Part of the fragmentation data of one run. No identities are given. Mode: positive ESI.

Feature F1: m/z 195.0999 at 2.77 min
83.0860; 126
87.0369; 97
116.0302; 106
128.9636; 103
134.9400; 94
134.9685; 94
135.0461; 169
137.0609; 109
150.0070; 100
151.0494; 120
154.9768; 94
170.9780; 154
173.0128; 94
173.0471; 100
175.9564; 111
176.9877; 109
177.0124; 94
195.1023; 1000

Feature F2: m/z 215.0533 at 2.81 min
131.9319; 73
141.0933; 87
145.0018; 82
149.9475; 128
159.9830; 71
162.0031; 109
169.9880; 101
175.0286; 98
175.9807; 109
180.0982; 114
191.0138; 92
191.1292; 68
196.1370; 92
196.9470; 84
197.0558; 87
211.0130; 114
212.7990; 52
215.0551; 1000

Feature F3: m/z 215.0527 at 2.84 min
84.9585; 64
92.0237; 65
114.9528; 60
132.9037; 49
132.9614; 68
149.9387; 50
151.9359; 55
158.9697; 65
162.0435; 90
168.9897; 46
173.0091; 65
174.9917; 54
175.0735; 46
180.9841; 50
193.0347; 75
197.0070; 75
203.0639; 70
215.0531; 1000

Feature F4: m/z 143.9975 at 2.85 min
75.0180; 90
83.0491; 116
84.9594; 1000
85.0671; 127
86.0723; 116
91.0552; 135
95.0487; 124
98.9764; 210
102.9698; 221
113.9633; 161
121.0296; 240
121.9650; 236
125.0959; 97
125.9833; 79
133.0236; 49
143.9988; 109

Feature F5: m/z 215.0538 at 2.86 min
106.0304; 83
121.1004; 75
127.0004; 73
130.0451; 73
137.0363; 87
143.0350; 79
158.9760; 79
173.1662; 73
177.9763; 85
178.9548; 89
179.0620; 75
182.0051; 85
183.0933; 93
190.0556; 81
190.9751; 81
197.1857; 81
202.9163; 101
215.0548; 1000

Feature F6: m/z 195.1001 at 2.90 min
88.9923; 100
95.0497; 197
125.0266; 117
133.0356; 97
133.0830; 142
138.0509; 97
141.9736; 140
144.0182; 94
148.9897; 100
149.1354; 91
159.9725; 134
166.9730; 120
170.9758; 168
176.8849; 100
177.0944; 94
177.9812; 91
181.1214; 105
195.0981; 1000

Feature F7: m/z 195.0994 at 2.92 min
77.0062; 279
85.9462; 129
108.9642; 121
121.1041; 168
129.1014; 114
135.0459; 254
141.9728; 225
149.0963; 150
152.0506; 211
155.0046; 121
160.9967; 139
168.9798; 114
170.0157; 139
170.8979; 111
170.9503; 118
189.0436; 182
191.0221; 114
195.1028; 1000

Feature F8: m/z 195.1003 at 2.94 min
89.0609; 181
105.9797; 225
107.0493; 244
126.9978; 306
133.0488; 200
135.0445; 1000
144.1218; 219
150.9683; 394
154.0512; 225
159.0640; 231
170.9813; 231
172.9570; 188
176.0523; 169
177.0306; 138
180.9643; 225
184.0748; 281
195.1033; 863

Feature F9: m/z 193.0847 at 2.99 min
76.9270; 256
103.0946; 274
106.9912; 232
108.9888; 607
122.0182; 333
131.0515; 238
131.9889; 238
132.0080; 339
133.0155; 286
135.0421; 595
141.9654; 303
146.9948; 232
162.0363; 333
177.0172; 250
181.0446; 286
181.9602; 381
182.1336; 303
193.0833; 1000

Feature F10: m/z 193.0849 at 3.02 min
84.9583; 109
99.0041; 128
109.9609; 106
112.9816; 106
114.9518; 141
117.0674; 115
127.0011; 106
135.0443; 215
138.0513; 109
146.0175; 125
148.0420; 112
150.9816; 131
156.0425; 106
158.0354; 144
169.0183; 125
169.0491; 109
188.9227; 109
193.0841; 1000

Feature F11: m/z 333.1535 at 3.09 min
149.0167; 111
171.1332; 109
186.9926; 114
189.1186; 101
214.9174; 106
227.0673; 175
233.0515; 86
235.9451; 99
256.1227; 109
267.0335; 116
280.9999; 91
287.9329; 127
303.1276; 101
311.0504; 89
311.9162; 89
313.3531; 106
324.9368; 142
333.1488; 1000

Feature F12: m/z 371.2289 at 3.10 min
89.0613; 1000
133.0861; 711
150.9724; 165
172.9835; 178
177.1112; 413
177.9575; 244
193.0836; 219
218.9939; 236
221.0408; 190
235.0644; 223
285.9555; 165
295.0085; 161
306.9388; 178
313.9423; 182
321.9529; 182
331.6856; 174
354.9338; 165
359.9951; 169

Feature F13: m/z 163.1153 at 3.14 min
77.0056; 347
81.0705; 347
82.0183; 386
84.9630; 347
85.1026; 366
119.0064; 495
127.0923; 356
130.0223; 436
137.0540; 148
139.0542; 683
145.1030; 386
146.0985; 178
148.0535; 337
149.0658; 693
151.0459; 168
151.0618; 356
153.1343; 168
163.1160; 1000

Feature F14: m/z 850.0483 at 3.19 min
147.9511; 86
162.0378; 90
224.1353; 86
245.1007; 98
384.7962; 109
412.3986; 98
523.9648; 83
540.6778; 79
624.4240; 109
627.1845; 90
627.9260; 81
655.9769; 125
703.2551; 98
723.4560; 81
724.1485; 79
760.6564; 83
807.9990; 1000
809.0018; 163

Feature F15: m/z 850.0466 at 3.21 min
229.1217; 72
367.9353; 87
469.3580; 72
476.3880; 91
539.0042; 93
603.7823; 78
611.5489; 78
626.1666; 70
645.8740; 74
675.5821; 111
675.9911; 78
692.9119; 91
765.9654; 119
801.7722; 74
807.9243; 104
808.0021; 1000
809.0074; 132
850.0587; 202

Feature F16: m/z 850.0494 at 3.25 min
144.0221; 92
161.0341; 166
201.9487; 111
210.0427; 83
227.9246; 88
342.9161; 81
408.3182; 94
462.4182; 97
491.6620; 99
526.4849; 83
533.1938; 106
536.2540; 97
704.8203; 97
767.8237; 111
807.9223; 136
807.9958; 1000
808.9999; 224
850.0531; 336

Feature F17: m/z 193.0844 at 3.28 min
86.0854; 213
102.9527; 194
102.9706; 185
114.9530; 190
115.0121; 246
126.9956; 242
130.9558; 161
133.0164; 171
135.0424; 573
136.9388; 180
151.9485; 161
169.9543; 190
170.0599; 223
170.9743; 332
172.0760; 190
175.0270; 161
190.0305; 194
193.0837; 1000

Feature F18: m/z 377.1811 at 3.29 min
132.9648; 93
149.0605; 111
150.9762; 124
152.9879; 91
190.9997; 109
199.9323; 166
218.0885; 93
268.9053; 96
270.8771; 106
273.9501; 96
274.9252; 101
275.9794; 98
306.9691; 114
326.0204; 91
350.9322; 86
373.2950; 101
374.4221; 88
377.1785; 1000

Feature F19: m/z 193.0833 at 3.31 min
77.0037; 750
123.9657; 727
126.9951; 954
133.9666; 796
134.9695; 841
135.0415; 841
135.0830; 750
147.0256; 750
147.1156; 886
151.0243; 863
153.9902; 705
154.9680; 705
164.9923; 954
172.0512; 773
172.9048; 1000
180.0079; 863
181.0427; 818
182.0526; 886

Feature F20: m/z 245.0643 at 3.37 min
99.9879; 90
103.0395; 92
119.0842; 113
119.9630; 69
139.0064; 49
142.0449; 90
150.9776; 66
176.9822; 74
181.0749; 90
185.0139; 69
188.1027; 141
201.0585; 92
204.8865; 87
211.1314; 79
215.0458; 105
219.0482; 31
245.0645; 1000

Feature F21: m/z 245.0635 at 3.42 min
103.0358; 37
123.0794; 25
163.1155; 24
173.0972; 25
174.1004; 24
174.9920; 25
179.0272; 27
181.0893; 33
185.0432; 41
202.9381; 35
208.9788; 30
215.0510; 149
217.0646; 28
221.0100; 27
221.0484; 27
240.9371; 24
242.1146; 24
245.0645; 1000

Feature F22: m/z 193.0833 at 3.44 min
98.9984; 205
107.0506; 211
110.0617; 193
115.0523; 257
116.9698; 251
123.9642; 363
127.0010; 281
127.0327; 287
134.9222; 216
135.0451; 1000
146.9796; 275
151.9281; 187
153.9760; 228
162.0625; 263
170.9830; 240
174.9854; 246
181.0540; 199
184.9566; 193

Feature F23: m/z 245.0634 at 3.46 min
81.9597; 90
102.9742; 161
141.0301; 96
160.9921; 99
162.9730; 78
173.0513; 92
174.9894; 82
175.0258; 76
177.0241; 84
181.1270; 115
203.0494; 113
206.9867; 107
207.1449; 80
213.0246; 84
214.0377; 117
215.0602; 82
216.0197; 82
245.0634; 1000

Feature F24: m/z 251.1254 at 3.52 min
84.9601; 132
119.0024; 196
144.9558; 179
166.0513; 234
183.0874; 140
184.9121; 162
186.9348; 136
187.0062; 243
190.9443; 140
194.0888; 132
199.0434; 217
207.0816; 162
211.0134; 200
211.1288; 162
212.9849; 170
233.1205; 179
238.0373; 136
251.1222; 1000

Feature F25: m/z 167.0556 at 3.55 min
84.9590; 540
114.9534; 89
116.9348; 100
125.9866; 190
135.0553; 71
138.9928; 64
143.9924; 69
144.9989; 73
149.0456; 418
150.0428; 243
150.1210; 111
150.8961; 97
151.0223; 146
151.0459; 86
158.0751; 84
158.9791; 84
162.0089; 252
167.0566; 1000

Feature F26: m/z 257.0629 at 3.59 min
81.0716; 93
115.0075; 58
121.1074; 63
129.0715; 69
132.9713; 55
157.0850; 55
167.0316; 57
173.0101; 74
175.0055; 58
183.9119; 77
185.0381; 76
197.1222; 61
200.9480; 57
213.0707; 68
217.0409; 63
221.0469; 76
255.0992; 96
257.0644; 1000

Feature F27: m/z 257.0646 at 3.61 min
108.9739; 148
130.1403; 162
150.9782; 111
176.9860; 91
179.0026; 103
185.0455; 114
187.0253; 103
188.0788; 168
198.0954; 108
209.0693; 97
217.0114; 131
219.0718; 128
221.1149; 154
230.9436; 140
233.0307; 128
242.9561; 128
243.0547; 97
257.0639; 1000

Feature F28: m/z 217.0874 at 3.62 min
83.0902; 133
129.0272; 124
135.0327; 118
141.0907; 130
143.0120; 1000
144.0176; 133
146.9965; 149
150.9778; 136
155.9385; 121
168.9852; 232
190.0042; 136
190.0274; 115
193.9303; 115
201.0667; 130
206.9199; 121
207.0551; 161
211.9596; 167
217.0840; 449

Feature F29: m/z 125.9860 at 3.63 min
84.9605; 1000
102.9682; 74
109.0693; 98

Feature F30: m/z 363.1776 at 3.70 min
133.1531; 110
159.0088; 127
197.0786; 120
209.1663; 141
212.9501; 117
243.1351; 120
252.8612; 104
256.9975; 177
276.0101; 127
289.0247; 171
297.0889; 107
300.9172; 141
300.9573; 130
310.1117; 114
330.1407; 117
342.1078; 107
350.8593; 107
363.1783; 1000

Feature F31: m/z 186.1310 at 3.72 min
84.9609; 1000
85.0482; 157
93.0332; 129
97.0648; 145
99.0322; 153
121.0553; 161
123.0826; 192
125.0609; 161
127.0725; 180
127.0960; 180
128.9488; 192
135.0830; 165
144.9945; 243
150.9862; 165
155.2012; 212
159.9694; 180
163.1199; 824
179.1122; 149

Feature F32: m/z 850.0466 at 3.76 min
86.0967; 118
368.3675; 179
386.7416; 129
403.4191; 133
436.7846; 118
486.9005; 133
533.7495; 133
536.9108; 147
563.9605; 125
586.9326; 129
609.4961; 133
617.3206; 140
674.0036; 143
778.0443; 122
788.4034; 129
808.0050; 1000
809.0028; 215
850.0592; 305

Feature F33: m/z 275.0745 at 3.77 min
121.9927; 23
137.0598; 29
140.9864; 28
144.0470; 41
165.0931; 20
170.9603; 25
173.0132; 21
185.0420; 33
192.0652; 20
195.9615; 22
197.0500; 21
201.0163; 20
215.0504; 80
232.1345; 32
239.2303; 24
245.0649; 127
273.1686; 21
275.0741; 1000

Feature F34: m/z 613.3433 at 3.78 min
163.0300; 148
200.0676; 108
213.0914; 103
299.0613; 120
321.0252; 94
326.1884; 105
336.4133; 148
342.9385; 125
443.4171; 97
465.3603; 122
483.0195; 100
483.0674; 100
517.0070; 117
518.8516; 125
572.1968; 97
574.6875; 97
598.3934; 108
613.3380; 1000

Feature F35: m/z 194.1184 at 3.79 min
81.0689; 592
84.9602; 673
101.9426; 755
106.9961; 939
108.9891; 571
134.0699; 919
135.0419; 714
139.0790; 571
141.1309; 1000
151.1078; 755
152.0501; 734
152.9709; 592
165.0927; 592
167.9888; 673
170.9737; 653
178.1614; 592
187.0082; 898
191.0565; 776

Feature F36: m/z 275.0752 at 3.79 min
98.9767; 82
107.0690; 66
126.0446; 109
151.9750; 94
169.0126; 70
174.9993; 57
178.1511; 72
198.0542; 61
213.9176; 61
215.0453; 70
216.9388; 66
221.1220; 131
239.0800; 57
243.0514; 74
245.0678; 105
256.9805; 66
273.1516; 92
275.0772; 1000

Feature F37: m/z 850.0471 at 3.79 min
227.9238; 134
245.9342; 147
248.8638; 70
257.8576; 78
299.9178; 85
367.9690; 83
454.2007; 74
458.2570; 85
467.4358; 103
550.4105; 78
557.9199; 72
651.7817; 85
683.0115; 110
684.2181; 79
692.0306; 81
698.4952; 79
807.9969; 1000
809.0243; 151

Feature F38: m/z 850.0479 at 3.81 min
175.9636; 88
302.8976; 63
309.9712; 65
315.0018; 63
398.4908; 71
431.9615; 68
465.4070; 63
486.8650; 68
488.8885; 62
540.2275; 85
675.9880; 66
705.9759; 73
767.8869; 70
808.0006; 1000
808.9348; 74
809.0242; 160
847.4204; 90
848.0633; 65

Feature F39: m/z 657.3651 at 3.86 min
133.0875; 74
210.9326; 71
217.0822; 113
296.0793; 80
391.7488; 69
399.0018; 97
440.1047; 67
464.9718; 116
488.3793; 67
491.7536; 80
534.4544; 76
537.0121; 103
575.8737; 82
600.7617; 88
632.2043; 105
632.3093; 86
655.7546; 69
657.3644; 1000

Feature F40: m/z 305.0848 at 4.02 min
103.0404; 47
138.9610; 9
153.0019; 10
153.0950; 10
166.9412; 11
210.1233; 9
213.9351; 11
215.0536; 42
235.0890; 10
239.1104; 14
245.0640; 117
246.0765; 18
263.0456; 14
268.0892; 11
275.0767; 118
276.0769; 18
284.0717; 14
305.0851; 1000

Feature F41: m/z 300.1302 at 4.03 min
84.9612; 76
96.0868; 74
103.0390; 1000
104.0411; 76
133.0530; 72
136.9276; 72
144.9561; 72
152.9734; 92
162.0962; 101
164.9628; 76
175.1054; 74
193.0739; 92
229.1336; 114
255.0901; 72
257.9801; 125
259.0486; 67
261.0491; 74
263.0544; 83

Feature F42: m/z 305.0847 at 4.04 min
83.0526; 15
103.0400; 48
121.0099; 20
138.0466; 20
140.9911; 16
171.0137; 25
185.0433; 20
192.9802; 15
205.1106; 24
206.9369; 17
215.0536; 80
245.0605; 77
263.0435; 16
269.1729; 21
275.0758; 118
277.0867; 17
299.0368; 23
305.0851; 1000

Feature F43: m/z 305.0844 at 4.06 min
113.0587; 75
121.0123; 68
137.0072; 89
139.0715; 65
151.0568; 68
170.9988; 89
186.0618; 62
195.0601; 62
215.9934; 63
233.0562; 62
245.0647; 87
261.9442; 70
276.0809; 76
281.0541; 84
282.0543; 121
283.0346; 60
291.0181; 68
305.0858; 1000

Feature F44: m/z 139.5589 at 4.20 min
75.0288; 483
86.0964; 535
95.9757; 586
97.9722; 500
99.0877; 1000
107.9688; 689
115.0087; 879
121.0500; 535
129.0426; 983
129.9750; 328
131.0049; 759
133.0188; 845
137.0540; 310

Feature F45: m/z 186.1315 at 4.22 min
75.0255; 162
81.0821; 97
83.0844; 147
84.9603; 664
85.0650; 112
95.0164; 99
101.0413; 152
127.0924; 333
128.9487; 177
145.1045; 313
156.0443; 99
162.0037; 127
163.1153; 1000
163.9412; 102
172.9716; 127
181.0345; 154
181.1265; 468
186.1342; 124

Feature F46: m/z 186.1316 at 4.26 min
83.0823; 84
84.9596; 721
104.0559; 96
107.0539; 86
125.9857; 157
127.0782; 76
128.9480; 133
131.0335; 90
143.9781; 80
143.9986; 94
146.9395; 78
157.9680; 98
163.0259; 78
163.1144; 1000
171.0824; 104
181.0865; 82
181.1270; 327
186.1305; 78

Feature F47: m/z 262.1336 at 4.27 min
114.9537; 117
116.0083; 120
126.0105; 126
140.9931; 106
142.0399; 117
156.9375; 109
158.0483; 123
160.9900; 120
168.0602; 161
197.9343; 111
199.0901; 202
200.1017; 1000
210.9595; 117
223.0945; 170
228.0769; 147
239.0648; 144
243.0771; 109
249.1044; 117

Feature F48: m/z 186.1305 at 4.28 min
75.0267; 253
79.0215; 188
84.9599; 281
102.0413; 72
127.0947; 180
128.0465; 84
132.0443; 77
136.0497; 72
141.0913; 89
146.0481; 77
146.1060; 146
163.1164; 1000
164.1155; 82
180.0937; 79
181.1272; 459
182.1333; 108
184.0749; 79
186.1313; 298

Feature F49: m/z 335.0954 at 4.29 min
103.0385; 62
119.0192; 64
123.0365; 72
127.0077; 70
137.0303; 68
173.0063; 64
173.0631; 92
181.0860; 62
196.2227; 79
206.9515; 62
229.0894; 116
236.8730; 66
265.0747; 66
275.0726; 183
291.1518; 110
305.0869; 218
333.1039; 114
335.0966; 1000

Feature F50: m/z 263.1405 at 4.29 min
115.0411; 167
133.0115; 236
135.0025; 338
162.9480; 167
167.0544; 343
169.0499; 227
172.0572; 190
177.0232; 236
186.0293; 185
199.0891; 171
200.0638; 167
200.0976; 1000
200.1985; 171
201.1007; 227
204.8885; 204
209.1034; 606
216.9644; 259
255.0984; 185

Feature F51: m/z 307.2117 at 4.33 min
104.9851; 149
120.9891; 153
127.0726; 169
135.0834; 196
153.0032; 180
159.0138; 153
161.0998; 173
171.0124; 416
196.0225; 188
223.1200; 173
225.0773; 188
242.9856; 157
243.1497; 157
265.0608; 259
279.0806; 149
283.0900; 314
289.1785; 204
307.2116; 1000

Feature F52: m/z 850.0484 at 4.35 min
86.0937; 76
185.9491; 125
200.1732; 78
227.9194; 71
228.9131; 80
245.9367; 71
390.0186; 80
429.9411; 73
508.4173; 89
543.8998; 74
563.5117; 83
606.4206; 83
639.3668; 80
675.9705; 93
676.0129; 100
807.9985; 1000
809.0099; 263
850.0381; 192

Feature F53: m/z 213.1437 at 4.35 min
84.9615; 118
109.1027; 68
115.0723; 135
125.9868; 88
129.0470; 365
138.0613; 67
143.9964; 132
145.0416; 261
155.0526; 67
156.0304; 68
156.0645; 119
159.0515; 82
171.0697; 82
178.0926; 79
193.1020; 67
195.1294; 197
200.0992; 84
213.1425; 1000

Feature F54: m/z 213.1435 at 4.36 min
84.9601; 48
97.0652; 37
116.9698; 28
125.9850; 73
131.9319; 29
143.9968; 91
145.0435; 94
147.9570; 32
149.9384; 33
158.0521; 27
167.0096; 34
179.0996; 61
190.9984; 27
195.1313; 135
197.1059; 27
200.0989; 36
210.0856; 30
213.1418; 1000

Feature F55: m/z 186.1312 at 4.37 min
75.0271; 116
83.0919; 132
84.9597; 690
113.9654; 119
125.9874; 202
127.0931; 587
135.0839; 113
138.9936; 111
145.1043; 596
145.9357; 124
162.0136; 148
163.1169; 1000
164.9105; 127
167.0525; 127
169.0829; 148
181.1264; 375
181.9556; 140
186.1339; 137

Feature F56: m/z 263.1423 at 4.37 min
106.9983; 200
123.9986; 167
131.0542; 184
136.0130; 253
158.0583; 155
159.0534; 176
164.0445; 200
167.0571; 253
190.9977; 143
192.0396; 155
192.0741; 188
200.1006; 1000
205.0268; 147
214.0597; 200
215.0189; 204
226.9718; 171
230.9115; 143
247.1284; 155

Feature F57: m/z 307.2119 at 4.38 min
88.9920; 189
121.0135; 250
137.0091; 438
153.0132; 224
153.1746; 202
157.0769; 184
174.9974; 211
179.1019; 189
202.9685; 237
209.0268; 193
223.0998; 268
237.0847; 237
239.1088; 438
255.0628; 202
267.9938; 197
283.0873; 324
285.1531; 460
307.2128; 1000

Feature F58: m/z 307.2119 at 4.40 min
85.1020; 161
121.0128; 667
150.0439; 156
154.0051; 181
161.9993; 210
163.0013; 304
171.0115; 354
202.0934; 173
212.9507; 189
217.0041; 214
222.1099; 177
223.1196; 375
224.9426; 206
225.9929; 210
239.1148; 1000
242.0044; 198
269.1923; 165
283.0902; 251

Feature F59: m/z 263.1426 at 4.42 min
117.0048; 169
158.0504; 318
163.1145; 214
178.0177; 240
178.9448; 154
184.9578; 157
189.0504; 154
197.0532; 176
200.0683; 183
200.0997; 1000
209.1087; 165
213.0802; 165
213.9738; 169
222.0930; 307
223.0254; 157
239.1471; 198
247.0697; 229
263.1460; 352

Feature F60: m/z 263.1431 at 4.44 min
128.9819; 137
133.0069; 104
147.9942; 124
153.9562; 114
158.0551; 112
165.9964; 109
167.0508; 164
177.0170; 107
179.0712; 134
185.0999; 216
191.0920; 107
192.0929; 109
194.0277; 112
196.7757; 112
200.1020; 1000
203.8815; 104
209.1010; 114
263.1395; 162

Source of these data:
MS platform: maXis 4G
Run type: blank
Project: Nobel twin study blood plasma
Accession: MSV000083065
